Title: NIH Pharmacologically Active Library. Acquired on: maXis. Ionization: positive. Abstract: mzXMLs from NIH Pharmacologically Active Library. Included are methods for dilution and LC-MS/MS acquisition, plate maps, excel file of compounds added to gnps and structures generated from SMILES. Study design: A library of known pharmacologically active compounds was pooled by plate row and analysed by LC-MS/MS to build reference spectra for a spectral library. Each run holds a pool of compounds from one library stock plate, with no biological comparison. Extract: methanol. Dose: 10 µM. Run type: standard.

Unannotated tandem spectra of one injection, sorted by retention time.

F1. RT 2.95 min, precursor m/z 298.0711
160.040; 999
178.049; 554
179.050; 191
61.910; 170
183.028; 154
161.038; 151
114.032; 148
139.055; 145
155.989; 142
159.059; 139
164.887; 136
132.047; 133
287.137; 130
112.989; 127
142.033; 115
162.042; 109
237.131; 103
104.053; 100
252.052; 94
137.968; 36
179.782; 33
149.897; 30

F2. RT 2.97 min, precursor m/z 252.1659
120.056; 999
102.090; 616
123.118; 451
175.915; 398
94.958; 353
111.038; 353
124.127; 353
132.963; 330
202.110; 330
166.080; 323
201.008; 315
190.118; 300
178.044; 285
104.051; 248
136.969; 233
159.079; 233
236.941; 233
209.925; 210
122.053; 195
207.978; 90

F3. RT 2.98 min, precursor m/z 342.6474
130.065; 999
169.028; 491
194.079; 482
103.054; 473
131.071; 447
170.067; 394
304.817; 359
153.121; 298
300.216; 289
202.934; 280
219.110; 280
224.007; 280
120.882; 254
135.944; 254
154.106; 228
197.057; 228
196.064; 193
231.029; 193
332.298; 158
221.785; 70

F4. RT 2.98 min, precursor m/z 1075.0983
154.095; 999
609.291; 749
333.664; 519
485.172; 480
151.067; 451
311.251; 451
586.209; 442
814.137; 432
615.252; 423
664.768; 394
1041.582; 394
616.259; 384
610.241; 375
623.206; 375
665.215; 375
694.235; 375
841.122; 375
421.952; 355
549.234; 346
792.689; 336
277.175; 327
604.703; 317

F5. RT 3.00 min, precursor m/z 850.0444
807.998; 999
609.294; 466
808.985; 433
461.664; 306
523.934; 300
354.247; 293
674.916; 293
777.986; 286
271.974; 260
276.973; 260
320.918; 260
167.958; 253
341.081; 240
710.221; 240
563.954; 233
583.993; 233
659.110; 220
688.238; 220
159.044; 213
682.210; 213
768.445; 213
479.189; 206

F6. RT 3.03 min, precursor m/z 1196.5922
609.286; 999
610.284; 371
611.296; 181
606.783; 79
606.272; 70
606.281; 64
447.175; 63
611.247; 58
380.100; 47
469.359; 47
485.733; 46
607.206; 45
608.522; 44
615.785; 44
595.051; 43
325.182; 41
641.231; 41
198.159; 40
281.132; 40
543.201; 38
194.129; 36
590.922; 36

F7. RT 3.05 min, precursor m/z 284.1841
202.104; 999
102.090; 638
145.051; 539
123.115; 423
99.048; 319
67.039; 294
143.097; 294
262.951; 270
195.106; 245
242.940; 215
208.101; 208
213.176; 196
128.096; 178
99.022; 31

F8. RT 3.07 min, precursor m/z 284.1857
145.048; 999
202.108; 334
188.090; 229
69.963; 218
144.082; 192
143.090; 188
95.059; 180
96.917; 180
242.940; 180
145.978; 176
156.108; 176
94.089; 169
184.099; 165
227.146; 165
183.033; 161
100.058; 158
120.983; 154
124.118; 154
168.097; 154
123.115; 139
229.106; 139
185.123; 135

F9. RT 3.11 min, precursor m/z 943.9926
943.990; 999
263.888; 353
333.173; 287
400.816; 281
344.925; 263
432.127; 245
665.527; 239
904.000; 227
923.033; 227
135.006; 221
477.826; 221
684.728; 221
605.109; 215
658.787; 215
268.903; 209
678.011; 209
671.837; 203
790.023; 203
512.652; 191
609.263; 191
349.208; 180
562.140; 180

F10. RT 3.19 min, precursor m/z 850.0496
807.999; 999
809.005; 579
810.004; 547
675.984; 500
319.927; 389
523.957; 380
337.949; 357
453.777; 357
579.290; 357
336.779; 349
354.851; 349
592.839; 349
707.613; 349
339.946; 341
676.998; 341
563.970; 333
447.099; 317
552.000; 317
133.979; 309
295.185; 309
808.088; 301
600.613; 285

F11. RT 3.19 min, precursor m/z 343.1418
130.068; 999
194.074; 230
128.049; 139
197.927; 139
102.046; 130
167.056; 125
116.107; 122
229.045; 119
70.023; 114
137.007; 114
184.044; 108
212.993; 108
57.002; 105
187.056; 105
272.880; 105
117.094; 103
68.921; 94
283.245; 94
146.106; 89
196.064; 89
341.294; 83
282.087; 80

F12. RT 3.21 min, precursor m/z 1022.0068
943.994; 999
650.853; 354
315.009; 279
707.698; 256
339.077; 238
558.904; 238
570.757; 238
922.030; 238
563.921; 232
975.184; 226
609.288; 221
475.844; 215
903.013; 203
945.002; 197
947.992; 192
285.191; 174
526.986; 174
920.598; 174
795.998; 168
938.048; 168
520.745; 163
906.294; 163

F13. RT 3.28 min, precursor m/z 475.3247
475.325; 999
188.035; 395
154.942; 364
299.909; 318
245.232; 279
136.976; 263
352.844; 217
174.019; 194
325.746; 186
442.327; 155
451.334; 147
405.064; 108
204.166; 70

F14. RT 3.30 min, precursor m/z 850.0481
808.001; 999
342.940; 435
550.802; 363
808.052; 363
808.275; 350
433.987; 337
533.007; 331
543.967; 324
808.991; 324
266.923; 305
544.078; 279
676.023; 279
153.055; 272
288.001; 272
655.910; 272
256.979; 266
568.976; 266
120.987; 260
653.023; 260
628.000; 253
655.966; 253
186.119; 246

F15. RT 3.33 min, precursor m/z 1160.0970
239.089; 999
240.091; 146
239.047; 135
222.001; 96
407.857; 88
212.778; 85
153.876; 83
581.617; 79
346.136; 77
792.067; 77
765.816; 75
242.962; 71
181.049; 67
235.940; 67
358.964; 67
158.921; 65
241.094; 65
649.579; 63
1104.425; 63
945.977; 60
256.065; 58
351.242; 58

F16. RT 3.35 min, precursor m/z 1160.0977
239.089; 999
72.971; 174
567.870; 151
199.124; 148
241.114; 141
692.946; 134
719.037; 131
852.241; 131
237.113; 124
298.048; 124
326.166; 117
933.044; 114
148.012; 111
936.720; 111
181.049; 107
732.813; 107
726.839; 104
240.092; 94
633.423; 87
1002.559; 87
662.005; 84
724.673; 84

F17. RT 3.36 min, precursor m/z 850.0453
808.002; 999
583.978; 493
135.045; 329
123.120; 316
319.928; 285
197.004; 272
480.052; 266
675.983; 266
216.950; 259
451.961; 259
685.406; 259
248.008; 247
509.768; 247
532.034; 234
533.200; 234
809.979; 234
215.969; 228
237.140; 228
359.954; 228
411.934; 221
469.005; 221
804.602; 209

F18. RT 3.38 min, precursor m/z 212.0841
121.077; 999
198.140; 438
171.018; 412
92.915; 403
185.045; 377
118.995; 359
133.063; 263

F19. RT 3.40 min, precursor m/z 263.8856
182.971; 999
183.957; 716
103.043; 686
261.884; 596
184.963; 500
181.967; 433
157.956; 361
126.932; 325
138.982; 307
236.876; 301
104.050; 283
178.806; 283
120.974; 277
136.944; 271
136.120; 265
198.930; 259
175.980; 247
99.861; 241
174.889; 241
256.842; 241
156.945; 235
173.948; 229

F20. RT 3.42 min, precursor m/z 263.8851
263.887; 999
183.962; 912
104.050; 700
182.972; 640
261.884; 478
103.043; 440
181.961; 413
184.966; 413
155.957; 353
93.867; 271
132.955; 250
138.169; 250
217.962; 244
154.949; 239
234.865; 239
157.956; 233
185.972; 223
157.047; 217
236.871; 212
244.864; 212
198.933; 190
171.959; 185

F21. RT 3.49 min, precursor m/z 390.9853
277.902; 999
263.884; 753
275.899; 737
261.886; 660
279.896; 653
265.883; 532
198.979; 519
194.970; 427
149.035; 370
128.111; 346
196.978; 346
152.118; 250
291.032; 238
136.981; 230
202.109; 226
211.949; 226
170.958; 218
197.980; 210
191.126; 205
105.113; 201
223.959; 201
276.906; 201

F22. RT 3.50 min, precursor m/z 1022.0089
943.999; 999
786.045; 420
944.050; 410
170.046; 390
483.840; 380
945.010; 370
526.867; 360
668.308; 360
753.653; 360
1001.941; 360
520.001; 350
333.791; 340
869.056; 340
357.898; 330
301.169; 310
658.726; 310
656.883; 300
871.957; 300
861.954; 290
832.945; 280
522.941; 230
944.967; 230

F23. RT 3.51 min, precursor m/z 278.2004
111.069; 999
235.949; 237
103.052; 221
254.843; 205
191.129; 201
209.131; 190
188.838; 186
193.005; 178
119.088; 174
276.184; 174
262.170; 170
135.105; 166
149.024; 162
184.891; 162
252.997; 162
162.111; 158
168.172; 158
180.915; 154
119.839; 146
137.091; 142
166.902; 142
215.218; 142

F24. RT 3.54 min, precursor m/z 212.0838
121.079; 999
122.082; 410
165.043; 401
152.951; 367
113.964; 350
138.968; 290
176.943; 256

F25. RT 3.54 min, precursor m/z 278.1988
111.069; 999
152.105; 380
198.187; 205
263.184; 201
278.196; 201
137.088; 197
206.168; 190
155.088; 182
276.171; 182
142.061; 178
238.903; 174
104.051; 170
109.101; 170
176.033; 170
164.982; 166
223.102; 159
144.089; 155
266.786; 151
219.054; 147
150.097; 139
169.955; 139
141.062; 135

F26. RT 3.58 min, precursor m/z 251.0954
164.028; 999
192.056; 956
112.075; 822
130.066; 790
251.097; 424
193.064; 408
157.022; 328
170.909; 328
101.094; 322
129.071; 306
150.109; 290
113.078; 285
137.019; 285
139.037; 285
138.994; 279
50.959; 274
125.016; 263
161.051; 263
167.023; 258
61.890; 242
116.052; 242
148.941; 242

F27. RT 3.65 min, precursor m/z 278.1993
111.069; 999
137.083; 719
151.099; 509
152.106; 456
150.093; 333
112.114; 316
276.182; 277
103.055; 271
119.072; 252
155.123; 249
136.075; 232
263.171; 224
158.187; 157
135.103; 148
107.076; 143
123.122; 143
126.127; 137
167.819; 137
151.927; 134
235.116; 134
108.060; 131
54.976; 129

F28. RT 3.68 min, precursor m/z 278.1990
111.069; 999
137.084; 170
152.107; 133
209.134; 119
150.093; 109
278.197; 108
136.075; 100
276.183; 93
263.171; 91
151.102; 87
122.093; 70
103.052; 65
220.125; 56
249.158; 56
163.126; 55
112.113; 53
47.932; 47
160.047; 45
113.116; 44
271.190; 44
138.084; 43
152.127; 43

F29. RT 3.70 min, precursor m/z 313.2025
121.079; 999
143.092; 445
211.109; 434
147.082; 423
152.988; 413
202.112; 402
82.884; 391
296.226; 391
123.118; 380
307.125; 369
212.149; 358
233.060; 337
192.911; 326
273.117; 261
310.209; 163

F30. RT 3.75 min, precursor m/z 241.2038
95.086; 999
123.120; 583
105.076; 355
125.058; 342
97.102; 335
120.131; 322
138.996; 315
140.144; 302
121.100; 295
196.114; 295
197.018; 228
209.118; 228
209.038; 208
159.064; 201
208.871; 201
139.116; 194
97.990; 54

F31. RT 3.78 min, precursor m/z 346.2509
154.122; 999
130.063; 256
155.122; 191
131.071; 129
193.131; 96
51.033; 71
190.112; 63
232.941; 61
329.102; 61
263.923; 60
202.100; 59
154.019; 57
142.113; 54
197.072; 54
219.148; 54
156.141; 52
150.170; 50
120.043; 49
132.083; 49
196.940; 49
246.899; 47
167.049; 46

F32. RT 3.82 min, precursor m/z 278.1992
111.069; 999
152.107; 343
136.074; 204
137.085; 150
151.097; 133
209.131; 118
98.097; 102
138.085; 91
278.199; 90
134.097; 71
276.185; 71
150.092; 63
249.162; 63
103.097; 59
154.125; 59
237.744; 51
174.140; 48
112.071; 47
102.981; 46
112.117; 46
72.088; 46
103.053; 46

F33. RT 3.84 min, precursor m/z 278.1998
111.069; 999
152.107; 229
209.131; 163
137.084; 156
278.197; 101
112.111; 86
136.075; 86
235.148; 79
263.171; 68
103.053; 59
122.098; 59
150.090; 58
220.122; 55
140.105; 50
262.169; 50
151.099; 48
276.179; 44
210.128; 42
138.090; 40
270.193; 39
246.120; 34
176.123; 33

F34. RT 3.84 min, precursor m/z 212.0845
121.078; 999
122.082; 267
95.063; 153
176.099; 142
174.098; 137
94.064; 129
133.086; 124
74.022; 122
129.065; 116
113.890; 114
121.873; 109
68.936; 106
107.050; 104
127.008; 104
119.062; 101
196.097; 98
136.076; 96
102.058; 78
167.206; 57
168.046; 47
135.091; 44
139.981; 31

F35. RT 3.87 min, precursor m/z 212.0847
121.076; 999
150.097; 154
120.046; 113
175.092; 113
95.067; 110
121.099; 110
123.069; 103
104.051; 100
118.061; 100
121.029; 100
167.069; 98
203.058; 98
182.092; 91
108.076; 81
125.011; 76
122.081; 73
121.162; 51
121.897; 32

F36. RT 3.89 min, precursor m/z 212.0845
121.076; 999
190.112; 200
51.905; 183
122.084; 181
93.050; 178
129.078; 150
135.073; 144
72.928; 127
176.086; 124
104.050; 121
118.971; 116
131.096; 116
159.091; 116
119.057; 110
150.091; 110
89.877; 104
107.038; 104
127.109; 102
121.049; 93
100.107; 90
120.045; 87
190.958; 87

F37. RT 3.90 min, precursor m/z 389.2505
131.000; 999
149.025; 875
286.843; 839
163.111; 821
203.087; 821
211.931; 785
263.969; 785
145.020; 767
179.056; 750
161.066; 678
154.919; 642
329.174; 607
202.101; 464
149.131; 392
303.969; 392
228.149; 357
121.049; 232
283.905; 214
346.331; 89

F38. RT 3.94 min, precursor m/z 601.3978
541.373; 999
542.376; 534
196.169; 128
168.175; 125
164.070; 123
390.273; 121
225.194; 116
333.254; 103
543.377; 93
347.273; 83
404.287; 81
226.201; 51
152.108; 45
138.091; 40
391.276; 28
227.211; 27
170.191; 24
334.259; 22
197.170; 22
165.071; 22
137.132; 21
178.086; 21

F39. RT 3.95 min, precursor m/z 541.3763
541.370; 999
168.177; 615
390.273; 571
333.248; 401
151.106; 302
182.164; 296
485.360; 296
170.979; 269
391.281; 269
207.117; 263
527.987; 263
164.069; 258
225.197; 258
405.303; 258
454.918; 258
95.016; 241
138.096; 241
283.147; 241
404.293; 236
111.919; 230
333.275; 230
168.981; 225

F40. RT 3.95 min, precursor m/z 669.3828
541.372; 999
542.372; 358
390.277; 145
347.268; 115
164.072; 114
404.293; 100
182.151; 94
544.388; 90
362.280; 89
225.196; 87
333.254; 86
543.377; 81
565.637; 74
196.168; 68
120.085; 65
329.261; 63
154.828; 62
171.194; 62
227.202; 62
468.535; 62
496.317; 59
165.079; 57

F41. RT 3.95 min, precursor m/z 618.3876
541.371; 999
542.377; 477
225.200; 240
196.169; 162
198.188; 148
165.079; 132
168.175; 132
169.895; 132
166.080; 129
414.365; 129
543.387; 129
282.100; 127
223.093; 124
390.276; 124
224.135; 121
291.871; 118
334.267; 118
362.271; 118
164.067; 116
392.808; 116
607.485; 116
242.218; 113

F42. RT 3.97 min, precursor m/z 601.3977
541.372; 999
542.378; 486
164.070; 256
196.169; 237
225.199; 187
390.276; 151
333.258; 143
168.174; 97
404.282; 95
255.027; 80
347.271; 80
221.096; 77
224.090; 74
405.289; 74
197.171; 72
543.378; 70
120.082; 68
152.112; 60
138.097; 58
276.232; 57
391.278; 56
544.370; 52

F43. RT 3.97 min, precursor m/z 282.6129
130.066; 999
143.073; 939
144.081; 902
142.067; 584
192.059; 326
171.092; 299
115.055; 285
145.085; 239
160.076; 237
86.050; 216
111.068; 206
131.071; 195
166.024; 187
167.069; 187
138.084; 160
136.076; 156
158.094; 152
117.057; 150
212.107; 147
164.025; 145
112.077; 143
125.016; 127

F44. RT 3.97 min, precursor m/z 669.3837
541.374; 999
404.293; 521
406.290; 459
542.375; 428
163.915; 379
333.251; 379
501.545; 310
390.280; 304
142.892; 273
182.159; 273
197.183; 273
498.332; 273
221.133; 267
178.091; 261
215.014; 254
525.342; 254
391.278; 242
221.091; 236
387.285; 236
196.169; 230
347.261; 230
314.211; 223

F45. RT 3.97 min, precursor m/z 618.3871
542.376; 999
347.281; 895
390.280; 874
541.384; 812
318.271; 593
541.560; 593
278.694; 572
274.147; 562
586.002; 520
326.277; 500
362.266; 500
209.127; 489
302.877; 489
404.296; 489
446.329; 489
288.900; 479
362.290; 479
385.232; 479
402.847; 468
405.817; 448
412.835; 448
533.204; 448

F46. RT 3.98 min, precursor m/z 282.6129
130.066; 999
143.074; 980
144.080; 681
115.056; 596
142.067; 340
121.071; 247
171.094; 229
160.074; 182
112.080; 147
111.070; 128
145.083; 123
158.094; 114
125.008; 106
138.995; 106
212.104; 103
194.051; 99
141.051; 96
182.101; 96
112.068; 93
193.071; 90
116.057; 86
131.068; 83

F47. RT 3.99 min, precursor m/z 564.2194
224.083; 999
206.073; 441
226.082; 309
225.084; 306
227.085; 140
208.071; 130
433.224; 64
194.817; 58
170.093; 54
209.071; 53
343.906; 53
113.856; 52
404.875; 52
178.814; 51
306.686; 49
410.997; 48
196.066; 46
207.075; 46
125.011; 44
139.139; 44
395.475; 44
194.064; 43

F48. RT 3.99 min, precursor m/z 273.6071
111.070; 999
130.064; 668
155.031; 305
137.086; 267
209.139; 267
136.986; 256
149.123; 256
152.113; 256
157.976; 256
154.123; 251
184.117; 251
167.002; 246
177.139; 240
187.133; 240
267.020; 235
117.068; 224
183.098; 224
142.068; 219
153.163; 214
252.962; 214
151.103; 208
176.144; 208

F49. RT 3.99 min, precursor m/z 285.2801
130.065; 999
143.074; 885
144.080; 698
171.091; 434
142.065; 364
115.054; 251
121.068; 249
125.013; 212
158.096; 205
137.014; 195
103.052; 191
117.056; 188
131.071; 179
213.109; 169
159.107; 150
134.064; 147
208.069; 142
104.047; 138
140.993; 135
141.906; 135
169.077; 133
99.061; 128

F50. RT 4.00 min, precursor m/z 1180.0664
259.058; 999
943.978; 328
944.019; 324
838.744; 190
815.210; 182
944.983; 178
132.988; 174
162.080; 174
810.806; 170
260.067; 166
550.317; 166
837.776; 166
135.001; 142
708.217; 134
698.715; 130
277.058; 126
428.213; 126
1116.054; 126
329.254; 122
261.063; 115
946.044; 115
502.027; 95

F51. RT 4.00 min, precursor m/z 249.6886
150.090; 999
234.184; 495
109.087; 446
235.143; 446
136.076; 407
151.097; 294
164.110; 289
248.152; 289
108.083; 284
146.098; 284
122.063; 269
137.085; 269
177.137; 260
173.127; 255
81.071; 250
74.953; 245
131.060; 240
196.178; 240
233.174; 240
106.066; 235
206.153; 235
109.042; 230

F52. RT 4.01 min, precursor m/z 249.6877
150.093; 999
136.076; 650
234.185; 613
137.084; 383
206.157; 337
212.145; 190
106.099; 187
156.975; 184
128.083; 175
196.164; 169
179.166; 162
91.077; 159
95.071; 159
151.096; 159
219.165; 159
193.993; 153
236.139; 153
98.106; 147
242.190; 147
108.087; 144
123.102; 144
135.068; 144

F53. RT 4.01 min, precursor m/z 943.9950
385.220; 999
473.204; 999
553.782; 961
129.992; 884
684.010; 884
706.253; 865
337.101; 807
809.707; 788
314.084; 768
323.974; 730
251.931; 711
347.915; 711
427.983; 711
503.844; 711
158.971; 692
686.917; 634
859.454; 634
313.196; 615
161.018; 596
445.896; 596
931.585; 596
374.899; 557

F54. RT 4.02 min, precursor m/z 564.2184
224.085; 999
206.072; 494
226.081; 394
225.086; 278
207.082; 133
208.070; 106
184.899; 105
216.086; 91
194.856; 89
363.431; 86
215.259; 84
112.078; 81
165.051; 81
197.924; 79
221.873; 79
130.941; 78
150.947; 78
183.874; 73
184.080; 73
201.180; 73
257.094; 73
164.895; 68

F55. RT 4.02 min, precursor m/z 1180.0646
259.057; 999
260.058; 543
943.992; 274
774.315; 269
677.285; 248
928.956; 243
167.979; 233
165.929; 228
320.868; 212
699.941; 207
977.317; 207
1110.609; 181
582.716; 176
792.991; 176
684.020; 171
750.629; 171
854.892; 171
866.752; 155
944.954; 140
683.078; 135
1034.053; 129
710.655; 119

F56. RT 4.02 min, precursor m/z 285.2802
115.056; 999
144.082; 701
130.065; 533
127.012; 505
192.054; 421
142.067; 410
171.094; 410
143.074; 387
112.062; 370
160.076; 370
149.021; 342
171.054; 337
222.918; 309
99.059; 298
103.056; 286
46.024; 281
137.065; 281
139.025; 281
146.060; 281
75.991; 275
90.001; 264
129.071; 258

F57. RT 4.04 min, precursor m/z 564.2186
224.085; 999
206.073; 472
226.081; 252
225.082; 207
328.114; 189
208.065; 186
208.121; 136
128.060; 134
150.080; 129
206.019; 121
358.843; 118
133.859; 107
177.049; 107
180.840; 107
366.904; 107
556.774; 107
59.016; 105
450.468; 105
139.880; 102
191.878; 102
227.953; 102
409.816; 102

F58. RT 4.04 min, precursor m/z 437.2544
121.078; 999
231.149; 772
232.148; 593
240.008; 479
327.196; 398
121.121; 390
191.115; 390
202.110; 390
176.845; 374
122.077; 366
123.025; 366
259.185; 366
288.995; 366
233.135; 349
194.068; 341
234.131; 341
113.971; 333
299.198; 333
171.865; 317
161.061; 309
247.137; 309
107.971; 292

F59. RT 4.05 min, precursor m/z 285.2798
143.072; 999
144.075; 566
86.050; 426
111.070; 412
128.015; 412
86.065; 405
98.132; 405
158.102; 405
194.071; 405
118.076; 391
136.074; 384
130.066; 377
151.101; 370
166.044; 363
178.091; 363
193.066; 356
142.065; 349
198.931; 342
186.127; 335
215.972; 335
114.026; 328
145.085; 328

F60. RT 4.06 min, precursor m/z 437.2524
121.078; 999
231.149; 846
123.022; 569
309.158; 541
162.078; 458
150.947; 375
396.180; 368
219.148; 361
232.151; 347
107.958; 340
107.048; 333
165.089; 326
159.918; 319
246.146; 319
277.171; 312
327.173; 312
209.960; 305
245.170; 305
307.243; 305
124.027; 298
315.847; 284
310.174; 278

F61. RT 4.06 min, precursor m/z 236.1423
136.051; 999
158.152; 437
98.022; 407
142.120; 398
123.116; 369
132.937; 369
205.836; 369
215.025; 330
138.066; 310
190.035; 271
225.105; 242
170.958; 233

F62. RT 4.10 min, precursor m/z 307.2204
111.068; 999
164.107; 780
291.206; 678
150.092; 517
177.138; 424
210.147; 385
194.120; 352
178.125; 342
166.087; 332
277.188; 307
305.220; 247
292.211; 229
122.102; 216
151.098; 190
162.092; 183
154.123; 179
135.106; 173
165.111; 173
149.082; 157
162.116; 155
179.128; 155
152.102; 150

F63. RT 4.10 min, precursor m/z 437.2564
233.129; 999
309.173; 811
243.092; 556
123.025; 363
121.080; 339
133.075; 316
204.121; 316
325.296; 306
202.112; 288
231.150; 269
247.152; 269
171.093; 264
272.910; 254
119.060; 240
244.097; 236
137.071; 226
244.123; 226
328.181; 226
174.084; 221
326.288; 221
188.130; 217
205.101; 217
